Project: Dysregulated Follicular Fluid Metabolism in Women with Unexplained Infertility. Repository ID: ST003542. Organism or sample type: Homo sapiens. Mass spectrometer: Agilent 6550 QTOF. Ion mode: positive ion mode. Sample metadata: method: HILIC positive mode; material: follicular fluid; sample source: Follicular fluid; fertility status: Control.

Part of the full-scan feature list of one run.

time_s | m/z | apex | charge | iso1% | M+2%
435 | 435.226 | 3.5e3 | - | - | -
435 | 622.777 | 3.5e3 | - | - | -
435 | 565.561 | 3.3e3 | - | - | -
435 | 339.197 | 3.1e3 | - | - | -
435 | 286.129 | 3.1e3 | - | - | -
435 | 177.057 | 3.1e3 | - | - | -
435 | 238.108 | 3.1e3 | - | - | -
435 | 159.111 | 3.1e3 | - | - | -
435 | 156.138 | 3.1e3 | - | - | -
435 | 437.202 | 3.0e3 | - | - | -
435 | 135.009 | 3.0e3 | - | - | -
435 | 192.073 | 2.8e3 | - | - | -
435 | 553.299 | 2.8e3 | - | - | -
435 | 404.143 | 2.8e3 | - | - | -
435 | 394.210 | 2.8e3 | - | - | -
435 | 152.070 | 2.7e3 | - | - | -
435 | 360.155 | 2.7e3 | - | - | -
435 | 508.281 | 2.6e3 | - | - | -
435 | 210.133 | 2.6e3 | - | - | -
435 | 115.085 | 2.6e3 | - | - | -
435 | 455.114 | 2.4e3 | - | - | -
435 | 478.230 | 2.4e3 | - | - | -
435 | 295.165 | 2.4e3 | - | - | -
435 | 539.317 | 2.3e3 | - | - | -
435 | 139.049 | 2.3e3 | - | - | -
435 | 111.089 | 2.3e3 | - | - | -
435 | 498.307 | 2.2e3 | - | - | -
435 | 510.257 | 2.2e3 | - | - | -
435 | 330.145 | 2.1e3 | - | - | -
435 | 344.166 | 2.1e3 | - | - | -
435 | 547.287 | 2.1e3 | - | - | -
435 | 426.220 | 2.1e3 | - | - | -
435 | 193.118 | 2.0e3 | - | - | -
435 | 644.758 | 2.0e3 | - | - | -
435 | 173.092 | 2.0e3 | - | - | -
435 | 581.352 | 2.0e3 | - | - | -
435 | 121.038 | 1.9e3 | - | - | -
435 | 439.269 | 1.9e3 | - | - | -
435 | 318.145 | 1.9e3 | - | - | -
435 | 169.094 | 1.9e3 | - | - | -
435 | 521.306 | 1.8e3 | - | - | -
435 | 606.322 | 1.8e3 | - | - | -
435 | 449.249 | 1.8e3 | - | - | -
435 | 402.164 | 1.8e3 | - | - | -
435 | 663.447 | 1.7e3 | - | - | -
435 | 333.180 | 1.7e3 | - | - | -
435 | 679.379 | 1.6e3 | - | - | -
435 | 579.332 | 1.6e3 | - | - | -
435 | 590.331 | 1.6e3 | - | - | -
435 | 243.284 | 1.5e3 | - | - | -
435 | 624.336 | 1.5e3 | - | - | -
435 | 408.257 | 1.5e3 | - | - | -
439 | 468.246 | 7.8e3 | 1 | 28 | -
439 | 439.218 | 6.2e3 | - | - | -
439 | 411.224 | 5.9e3 | - | - | -
439 | 176.072 | 5.3e3 | - | - | -
439 | 295.129 | 5.2e3 | - | - | -
439 | 480.244 | 5.1e3 | - | - | -
439 | 526.330 | 4.9e3 | - | - | -
439 | 346.140 | 4.0e3 | - | - | -
439 | 608.341 | 3.9e3 | - | - | -
439 | 419.194 | 3.6e3 | - | - | -
439 | 332.159 | 3.5e3 | - | - | -
439 | 611.381 | 3.4e3 | - | - | -
439 | 455.294 | 3.4e3 | - | - | -
439 | 594.325 | 3.3e3 | - | - | -
439 | 682.419 | 3.3e3 | - | - | -
439 | 496.242 | 2.9e3 | - | - | -
439 | 410.209 | 2.7e3 | - | - | -
439 | 521.271 | 2.6e3 | - | - | -
439 | 311.196 | 2.6e3 | - | - | -
439 | 694.420 | 2.6e3 | - | - | -
439 | 149.024 | 2.5e3 | - | - | -
439 | 324.157 | 2.5e3 | - | - | -
439 | 607.355 | 2.5e3 | - | - | -
439 | 524.287 | 2.4e3 | - | - | -
439 | 621.368 | 2.4e3 | - | - | -
439 | 667.377 | 2.3e3 | - | - | -
439 | 524.318 | 2.2e3 | - | - | -
439 | 376.149 | 2.2e3 | - | - | -
439 | 753.458 | 2.2e3 | - | - | -
439 | 548.317 | 2.1e3 | - | - | -
439 | 551.321 | 2.0e3 | - | - | -
439 | 564.345 | 1.9e3 | - | - | -
439 | 126.125 | 1.9e3 | - | - | -
439 | 652.399 | 1.9e3 | - | - | -
439 | 594.357 | 1.9e3 | - | - | -
439 | 553.347 | 1.7e3 | - | - | -
439 | 143.152 | 1.5e3 | - | - | -
442 | 153.064 | 7.3e3 | - | - | -
442 | 597.367 | 4.7e3 | - | - | -
442 | 539.282 | 4.5e3 | - | - | -
442 | 668.405 | 3.9e3 | - | - | -
442 | 191.137 | 3.9e3 | - | - | -
442 | 565.300 | 3.4e3 | - | - | -
442 | 696.404 | 3.0e3 | - | - | -
442 | 739.443 | 2.7e3 | - | - | -
442 | 680.405 | 2.7e3 | - | - | -
442 | 564.312 | 2.5e3 | - | - | -
442 | 710.417 | 2.2e3 | - | - | -
